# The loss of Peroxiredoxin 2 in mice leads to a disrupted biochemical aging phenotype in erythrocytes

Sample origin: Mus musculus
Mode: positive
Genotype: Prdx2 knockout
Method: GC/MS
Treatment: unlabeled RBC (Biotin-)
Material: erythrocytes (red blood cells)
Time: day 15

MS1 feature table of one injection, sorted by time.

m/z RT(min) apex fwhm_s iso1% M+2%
196.3 16.33 6.4e4 2 - -
204.7 16.33 1.0e5 2 - -
176.8 16.33 9.1e4 2 - -
102.9 16.33 7.9e4 2 - -
134.0 16.33 6.8e4 4 - -
162.4 16.34 7.4e4 1 - -
132.8 16.35 1.8e5 1 - -
325.6 16.35 6.5e4 3 - -
146.0 16.35 1.2e5 3 - -
248.9 16.35 8.0e4 3 - -
239.2 16.35 6.9e4 2 - -
135.1 16.36 1.5e5 3 - -
430.3 16.36 6.7e4 2 - -
265.0 16.36 1.6e5 3 - -
95.3 16.36 9.7e4 3 - -
103.2 16.36 8.0e4 2 - -
401.2 16.36 6.9e4 4 - -
116.8 16.37 7.5e4 3 - -
189.0 16.37 6.8e4 2 - -
94.9 16.38 8.4e4 1 - -
77.1 16.38 7.6e4 3 - -
87.1 16.38 6.7e4 1 - -
253.0 16.38 1.1e5 3 - -
428.7 16.38 1.0e5 3 - -
340.6 16.39 1.6e5 2 - -
280.2 16.39 1.3e5 5 - -
429.4 16.39 1.3e5 2 - -
431.1 16.39 8.1e4 4 - -
69.1 16.39 7.5e4 3 - -
203.3 16.39 6.3e4 4 - -
129.1 16.40 2.3e5 2 15 -
355.1 16.40 2.1e5 5 - -
55.1 16.40 1.2e5 2 - -
268.0 16.40 8.6e4 2 - -
430.2 16.40 1.4e5 1 - -
310.0 16.40 1.3e5 1 - -
57.1 16.40 7.7e4 2 - -
56.2 16.40 7.3e4 1 - -
326.1 16.40 1.3e5 4 - -
266.3 16.40 1.1e5 2 - -
71.8 16.40 9.5e4 2 - -
131.3 16.40 8.9e4 2 - -
179.2 16.40 7.2e4 4 - -
155.2 16.40 6.3e4 2 - -
129.4 16.41 9.1e4 1 - -
132.0 16.41 6.3e4 7 - -
97.0 16.42 8.5e4 2 - -
283.1 16.42 2.5e5 6 - -
429.1 16.42 1.9e5 3 - -
133.1 16.43 3.0e5 6 - -
354.7 16.43 9.9e4 1 - -
239.2 16.43 9.9e4 1 - -
309.3 16.43 6.7e4 2 - -
197.2 16.43 6.7e4 3 - -
192.1 16.43 1.5e5 6 - -
249.2 16.44 1.2e5 1 - -
266.0 16.44 8.5e4 2 - -
222.0 16.44 8.6e4 3 - -
134.2 16.44 8.5e4 1 - -
357.1 16.44 7.9e4 3 - -
327.0 16.45 2.4e5 8 31 -
295.1 16.45 8.7e4 7 - -
162.9 16.45 8.0e4 6 - -
251.0 16.45 7.9e4 7 - -
415.1 16.46 1.1e5 5 - -
279.9 16.46 6.9e4 3 - -
72.3 16.46 1.8e5 3 - -
95.7 16.46 1.4e5 2 - -
204.2 16.46 1.1e5 1 - -
343.3 16.46 9.3e4 2 - -
431.3 16.46 6.7e4 3 - -
146.4 16.47 1.6e5 3 - -
96.8 16.47 8.2e4 3 - -
205.2 16.47 1.6e5 6 - -
177.1 16.48 1.5e5 2 - -
148.1 16.48 1.4e5 3 - -
149.3 16.48 6.3e4 1 - -
195.1 16.48 9.1e4 2 - -
252.8 16.48 6.3e4 3 - -
430.0 16.48 1.1e5 1 - -
132.2 16.48 7.9e4 1 - -
343.1 16.49 1.7e5 3 - -
97.0 16.49 1.0e5 1 14 -
72.0 16.49 1.0e5 1 - -
190.7 16.50 1.5e5 1 - -
96.0 16.50 2.4e5 7 - -
118.8 16.50 9.7e4 1 - -
194.2 16.51 7.6e4 2 - -
120.8 16.51 6.4e4 2 - -
222.3 16.51 8.0e4 4 - -
329.1 16.51 6.4e4 3 - -
354.8 16.52 9.0e4 2 - -
326.3 16.52 8.4e4 1 - -
72.1 16.52 1.3e5 3 - -
131.1 16.52 8.1e4 3 - -
324.7 16.52 1.0e5 2 - -
355.6 16.52 8.2e4 2 - -
269.2 16.52 7.5e4 1 - -
89.0 16.52 7.2e4 3 - -
96.8 16.52 6.6e4 3 - -
